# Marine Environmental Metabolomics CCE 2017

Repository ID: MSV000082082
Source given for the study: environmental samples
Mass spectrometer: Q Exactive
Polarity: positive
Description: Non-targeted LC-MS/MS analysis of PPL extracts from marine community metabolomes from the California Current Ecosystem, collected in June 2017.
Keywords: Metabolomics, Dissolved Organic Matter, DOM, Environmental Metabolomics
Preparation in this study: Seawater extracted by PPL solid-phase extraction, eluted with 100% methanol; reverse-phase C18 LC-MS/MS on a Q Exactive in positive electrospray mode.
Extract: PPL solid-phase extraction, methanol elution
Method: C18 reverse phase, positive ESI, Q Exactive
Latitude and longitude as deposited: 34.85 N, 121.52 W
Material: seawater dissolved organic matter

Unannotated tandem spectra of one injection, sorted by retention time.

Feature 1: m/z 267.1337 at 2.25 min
267.135:100 249.124:35 249.087:9 221.131:8 250.107:6 231.113:5 179.083:5 150.078:5 222.113:4 175.075:4 189.104:4 205.134:4 203.119:4 223.108:3 164.095:3 133.101:3 221.081:3 151.061:3 133.065:3 203.070:2 178.086:2 161.096:2 124.076:2 149.060:2 161.060:2 121.101:2 159.081:2 135.081:2 221.096:2 163.075:1 147.081:1 177.091:1 204.102:1 109.065:1 119.086:1 223.144:1

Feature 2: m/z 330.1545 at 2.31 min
312.144:100 248.128:77 266.139:73 294.133:49 330.152:48 148.061:41 202.123:30 220.133:21 200.092:21 276.123:20 119.086:19 130.050:15 230.118:14 93.070:13 147.081:12 84.045:10 152.071:9 203.107:9 95.086:9 102.055:9 107.086:9 121.101:8 192.102:7 112.039:7 175.112:6 95.049:6 123.080:6 198.076:5 88.039:5 174.128:5 161.096:5 80.050:5 198.040:5 166.086:4 157.101:4 185.096:4

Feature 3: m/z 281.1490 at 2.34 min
281.150:100 263.139:25 245.129:14 193.134:10 136.062:7 263.103:7 162.041:4 237.124:4 219.149:4 207.114:4 235.107:3 124.076:3 217.134:3 192.102:2 179.118:2 221.093:2 175.075:2 235.145:2 147.080:2 176.108:2 227.118:2 189.091:2 190.087:2 177.103:2 203.107:2 245.090:2 264.125:2 220.097:2 105.070:2 219.113:2 218.082:2 145.102:2 236.092:2 109.065:1 220.134:1 119.086:1

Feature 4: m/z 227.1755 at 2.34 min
227.176:100 209.165:21 96.081:18 114.091:13 113.107:3 79.054:2 97.065:1 167.070:1 163.076:1 135.080:1 93.070:1 181.086:1 95.049:1 121.065:1 124.076:1 209.081:1 115.075:1 119.086:1 109.065:1 191.070:1 149.060:1 165.090:1

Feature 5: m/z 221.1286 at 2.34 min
221.129:100 203.118:34 175.123:13 193.134:5 146.084:4 193.061:3 203.081:3 161.096:2 163.087:2 164.095:2 175.075:2 176.107:2 175.087:1 133.101:1 203.045:1 147.080:1 105.070:1 188.094:1 177.066:1 204.102:1 193.098:1 177.103:1 119.086:1 204.066:1 160.100:1

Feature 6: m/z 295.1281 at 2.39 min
295.129:100 277.118:52 231.114:33 259.107:9 249.123:8 277.082:5 232.097:5 277.152:4 233.130:4 278.102:3 175.075:3 251.139:3 215.118:3 161.096:3 136.076:3 233.093:3 189.091:3 203.071:3 250.108:3 147.081:2 145.101:2 260.092:2 206.118:2 93.070:2 124.076:2 107.085:2 149.060:2 215.083:2 133.101:2 203.105:1 231.136:1 192.102:1 135.081:1 105.070:1 131.086:1 185.096:1

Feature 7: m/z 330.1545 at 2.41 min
312.144:100 266.139:82 248.128:77 294.133:54 330.154:46 202.123:31 220.134:23 276.123:20 200.092:17 230.118:17 152.071:11 203.107:10 148.061:8 175.112:8 107.086:8 121.101:7 174.128:7 192.102:6 112.039:6 161.096:6 119.086:6 95.086:5 108.081:5 198.076:5 95.049:5 147.081:5 80.050:4 123.080:4 190.123:4 221.118:4 126.055:4 93.070:4 88.039:4 198.040:4 167.094:4 156.029:4

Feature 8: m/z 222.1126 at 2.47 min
222.113:100 204.102:75 176.107:54 147.068:11 105.070:9 161.084:8 135.044:4 178.122:3 148.076:3 204.066:3 194.118:2 204.140:2 189.079:2 194.081:1

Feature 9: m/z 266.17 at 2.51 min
248.092:100 248.128:55 198.112:34 202.086:32 220.096:28 174.091:17 248.166:15 230.082:14 220.132:11 176.107:9 180.139:9 249.125:8 160.076:8 206.082:7 204.103:7 221.129:7 202.123:6 178.086:6 206.117:4 181.146:4 220.062:3 192.102:3 175.063:3 230.119:3 150.091:3

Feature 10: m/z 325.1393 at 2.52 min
325.140:100 307.128:52 279.133:20 289.115:14 307.091:12 308.111:12 261.123:10 221.130:9 265.121:8 173.096:8 218.117:8 262.107:7 261.078:7 189.091:7 307.167:7 219.102:7 235.145:6 124.075:6 265.084:6 243.102:6 140.071:6 263.139:6 175.076:6 220.097:6 290.103:6 215.071:5 145.101:5 289.076:5 217.087:5 279.092:5 205.086:5 215.107:5 201.092:5 280.118:5 152.071:5 157.101:5

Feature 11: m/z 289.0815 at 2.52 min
271.071:100 289.082:99 227.082:17 184.076:10 155.118:9 245.092:3 188.071:3 209.070:2

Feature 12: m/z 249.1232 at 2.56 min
127.075:100 249.124:80 231.114:9 203.121:2

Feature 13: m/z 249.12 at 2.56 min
127.075:100 249.123:87 231.114:9 203.120:2 231.080:2

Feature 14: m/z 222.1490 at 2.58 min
222.149:100 105.070:76 204.102:8 176.107:6 178.086:5 204.064:3 204.138:3 176.071:2

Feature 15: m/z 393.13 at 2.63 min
375.116:100 329.112:68 357.106:58 393.124:45 311.101:35 327.097:26 347.116:14 375.155:14 285.122:9 257.092:9 301.110:9 331.127:9 144.077:8 313.117:8 269.090:7 357.143:7 283.102:7 239.083:5 329.145:4 253.098:3 197.096:3 251.081:3 269.118:3 213.091:3 239.106:3 330.099:3 183.117:3 165.055:3 303.095:3 319.126:3 169.101:3 331.164:3 159.081:3 283.134:3 164.071:3 347.077:3

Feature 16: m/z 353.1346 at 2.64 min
138.055:100 335.123:67 353.133:63 309.144:48 307.126:23 120.045:23 289.114:22 317.110:20 198.076:20 292.118:13 271.098:13 335.160:11 246.113:10 335.082:10 243.100:10 264.123:10 201.090:10 336.107:10 290.101:9 96.044:8 124.076:8 318.095:8 215.107:8 187.112:7 263.141:7 164.070:7 223.109:7 293.111:7 261.121:7 291.133:7 294.133:7 173.096:6 177.091:6 152.071:6 312.145:6 199.112:6

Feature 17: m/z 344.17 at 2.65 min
326.160:100 262.143:86 202.123:74 280.155:69 308.149:57 326.124:29 308.113:24 206.118:20 166.086:19 87.044:19 245.081:17 190.122:17 212.092:16 309.097:16 230.119:15 123.081:14 327.108:14 263.091:14 212.055:13 126.055:13 308.078:13 174.128:13 262.111:13 280.120:13 280.084:13 220.134:12 175.112:11 214.107:11 170.045:11 326.088:9 300.164:7 159.081:7 203.107:7 140.070:7 201.091:6 219.101:6

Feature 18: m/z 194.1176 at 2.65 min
194.118:100 135.044:30 176.107:5 136.076:3 176.070:2 148.075:2 107.049:2 162.092:2 149.060:2 166.086:1 181.072:1 166.123:1 148.112:1 170.973:1 176.144:1

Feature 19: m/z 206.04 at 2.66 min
178.050:100 188.107:31 136.076:5 132.045:4 178.085:3 162.091:2 160.076:2 160.112:2 178.098:2

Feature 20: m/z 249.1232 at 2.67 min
249.124:100 231.113:97 127.075:11 232.097:8 216.089:7 203.121:7 161.079:5 231.147:4 214.087:4 158.097:3 160.076:3 188.093:3 172.075:3 133.101:3 119.086:2 204.102:2 144.081:2 178.106:2 189.091:2

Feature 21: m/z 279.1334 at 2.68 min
279.135:100 261.124:26 163.087:26 217.134:10 247.108:7 233.129:4 261.087:4 235.145:3 243.116:3 262.105:2 145.101:2 173.096:2 234.112:2 159.080:2 219.113:2 261.158:2 124.076:2 190.123:2 216.102:2 133.101:2 131.086:1 165.114:1 217.098:1 233.081:1 161.096:1 110.060:1 105.070:1 119.086:1 218.118:1 187.075:1 122.072:1 191.083:1 215.070:1 107.086:1 147.117:1 149.096:1

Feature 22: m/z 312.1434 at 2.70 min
312.144:100 248.128:82 294.134:78 266.139:71 202.123:29 276.123:29 294.097:26 220.133:19 230.118:18 203.106:15 238.108:13 266.104:12 198.076:12 95.086:12 192.102:12 112.039:11 152.071:11 123.081:11 248.090:10 276.088:10 252.122:10 270.134:9 126.055:9 80.050:9 190.123:9 174.128:8 232.097:8 294.170:8 198.039:8 220.102:7 175.112:7 206.081:6 220.083:6 200.092:6 250.108:6 133.101:6

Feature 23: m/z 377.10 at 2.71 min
299.066:100 271.071:66 281.055:17 243.077:12 359.086:9 245.092:7 341.075:6 227.082:6 297.086:5 359.124:5 273.087:4 269.091:4 313.078:4 259.073:4 255.077:4 253.063:3 315.095:3 331.123:3 359.160:3 313.111:3 295.069:2 199.087:2 267.075:2 122.060:2 285.112:2 287.101:2

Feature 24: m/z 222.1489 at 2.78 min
222.149:100 105.070:91 204.102:12 176.107:5 161.084:3

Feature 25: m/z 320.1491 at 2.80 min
320.149:100 230.154:67 258.149:28 276.159:10 202.123:7 240.139:5 246.148:5 302.111:4 202.159:4 302.142:3 256.133:3 96.081:3 230.117:2 248.129:2 302.177:2 216.102:2 195.117:1

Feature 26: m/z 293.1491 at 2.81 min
293.150:100 275.139:21 206.118:9 247.145:9 275.102:8 163.087:7 231.150:6 114.091:5 247.107:4 167.082:4 249.160:4 261.122:3 265.155:3 124.076:3 201.089:2 122.060:2 243.113:2 231.116:2 123.079:2 276.123:2 257.092:2 173.096:2 257.127:2 159.081:2 249.124:2 110.060:2 105.070:2 136.076:2 187.112:2 201.128:2 202.122:2 131.086:2 229.135:2 248.129:2 229.086:2 233.129:2

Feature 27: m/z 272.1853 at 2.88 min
272.186:100 254.175:18 128.107:17 236.165:12 226.180:3 208.170:3 81.070:3 93.070:2 142.123:2 254.103:2 208.097:2 95.086:2 105.070:2 114.092:2 210.185:2 100.076:2 131.085:2 119.086:1 84.081:1 91.055:1 121.065:1 107.086:1 79.054:1 226.108:1 173.133:1 121.101:1 254.012:1 137.060:1 182.118:1 159.118:1 194.083:1 133.101:1 180.102:1 154.123:1 117.070:1 194.118:1

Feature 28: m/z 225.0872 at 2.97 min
225.087:100 207.077:39 161.071:20 179.082:18 163.033:7 180.089:6 133.076:5 181.076:4 189.066:3 147.055:2 207.114:1 134.084:1 145.076:1 121.076:1 165.066:1

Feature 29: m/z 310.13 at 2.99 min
310.127:100 173.096:52 292.119:40 201.091:28 246.112:28 264.123:26 177.091:18 219.101:17 218.117:16 159.081:15 292.082:14 274.109:14 145.101:14 200.107:12 292.156:11 202.086:11 282.181:11 93.070:10 237.112:10 111.081:10 95.086:9 228.102:9 232.098:9 230.082:8 204.102:8 292.191:8 293.116:8 246.078:7 151.062:7 164.094:7 131.086:7 175.112:7 229.086:7 191.107:7 134.060:7 218.083:7

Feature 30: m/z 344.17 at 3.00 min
326.160:100 280.154:53 202.123:43 262.144:27 248.128:24 266.139:24 308.149:21 214.107:20 220.133:18 308.113:17 344.169:14 230.118:14 162.077:13 206.117:13 326.124:12 119.085:11 88.039:10 276.123:10 327.108:10 263.092:9 203.107:9 175.111:9 280.119:9 309.096:8 166.086:8 210.149:8 174.128:8 108.081:8 147.081:7 126.055:7 219.103:7 116.071:7 281.102:6 228.160:6 140.071:6 80.050:6

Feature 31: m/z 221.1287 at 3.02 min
203.118:100 221.129:67 175.123:10 188.094:4 146.084:4 175.075:3 203.082:2

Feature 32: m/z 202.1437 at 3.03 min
202.144:100 121.101:97 149.096:57 166.123:57 184.133:53 81.070:46 148.112:43 93.070:39 123.117:34 167.107:33 95.086:25 131.086:19 107.086:17 137.096:17 109.101:15 125.060:14 139.112:13 79.054:13 121.065:12 142.123:9 156.039:9 160.016:8 87.044:8 105.070:7 85.065:6 86.097:5 84.081:5 124.112:4 127.112:4 91.054:4 174.091:4 100.076:4 97.065:4 138.128:4 109.065:3 84.045:3

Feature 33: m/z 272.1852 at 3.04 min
272.186:100 254.175:46 172.133:16 154.123:12 140.107:10 236.165:8 100.076:7 121.065:6 210.186:4 93.070:3 146.092:3 208.097:3 218.154:3 254.104:2 105.070:2 119.086:2 81.070:2 95.086:2 109.065:2 114.091:2 122.097:2 226.107:2 91.054:1 159.081:1 142.123:1 147.081:1 126.092:1 123.081:1 79.055:1 107.086:1 124.076:1 173.132:1 85.065:1 84.081:1 236.093:1 145.101:1

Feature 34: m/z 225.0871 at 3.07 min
225.087:100 207.077:28 161.071:17 179.082:14 164.071:7 180.090:4 133.076:3 189.066:3 207.117:3 124.076:2 181.076:2 208.061:2 161.097:2 179.107:1 147.055:1 180.103:1 119.086:1 208.097:1 165.091:1 133.101:1 151.076:1 95.049:1 109.065:1 134.083:1 123.081:1 137.097:1 145.076:1 138.092:1 121.076:1 189.092:1 93.070:1 147.081:1 136.076:1 105.070:1 121.066:1 109.102:1

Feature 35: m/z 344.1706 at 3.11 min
326.160:100 280.154:49 202.123:37 262.143:27 308.149:24 266.138:21 214.107:18 248.128:17 220.133:13 206.118:11 230.118:10 276.122:10 175.112:9 326.125:9 203.107:7 179.070:7 309.097:7 308.114:6 291.122:6 309.134:6 166.086:6 173.096:6 174.128:5 126.055:5 281.101:5 234.149:5 108.081:5 280.119:5 107.086:4 181.110:4 220.098:4 294.134:4 119.086:4 327.106:4 291.086:4 234.114:4

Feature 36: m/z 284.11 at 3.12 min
266.102:100 284.113:34 238.108:28 192.102:28 107.086:17 220.097:12 266.145:10 151.076:9 133.065:5 248.093:5 248.130:4 266.070:4 149.096:4 105.070:4 176.107:4 164.107:4 248.056:3 133.102:3 194.118:3 170.092:3 119.086:3 266.178:3 206.118:3 210.113:3 220.134:3 135.081:3 224.093:3 220.062:3 177.092:3 224.165:3 206.082:3 224.129:3 131.086:2 138.091:2 114.055:2 221.081:2

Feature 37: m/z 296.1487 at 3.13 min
296.149:100 250.144:28 149.096:18 165.091:17 208.133:11 192.102:10 191.107:10 238.107:10 278.102:7 132.081:5 254.139:4 178.086:4 160.076:4 278.139:4 250.107:4 232.133:4 105.070:4 190.123:4 223.133:3 222.113:3 133.065:3 107.085:3 232.097:3 176.107:3 161.096:2 206.081:2 218.117:2 278.175:2 251.144:2 99.044:2 111.080:2 93.070:2 91.054:2 278.066:2 189.091:2 260.091:2

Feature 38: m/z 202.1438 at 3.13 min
202.144:100 121.101:90 166.123:56 184.133:55 149.096:54 81.070:46 148.112:44 93.070:35 123.117:34 167.107:32 174.091:30 95.086:20 131.086:17 109.101:17 137.096:16 107.086:15 125.060:13 139.112:12 79.054:11 121.065:10 87.044:8 142.123:7 105.070:7 85.065:6 86.097:6 124.112:5 84.081:4 84.044:4 156.081:4 83.086:4 91.054:4 127.112:4 100.076:4 138.128:3 97.065:3 95.049:3

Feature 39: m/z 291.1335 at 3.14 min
291.134:100 273.123:26 231.114:21 259.107:15 245.128:7 273.086:7 274.108:5 273.159:4 143.086:3 230.118:3 203.082:3 227.108:3 263.139:3 243.113:3 246.113:3 105.070:3 121.065:3 147.080:3 157.101:3 199.111:3 136.076:3 229.134:3 159.117:2 133.101:2 173.096:2 185.096:2 256.097:2 247.144:2 109.065:2 189.091:2 171.117:2 228.103:2 191.082:2 203.106:2 201.091:2 159.081:2

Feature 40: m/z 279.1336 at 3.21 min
147.092:100 279.134:19 247.108:16 203.118:7 261.123:4 234.112:2 233.128:2
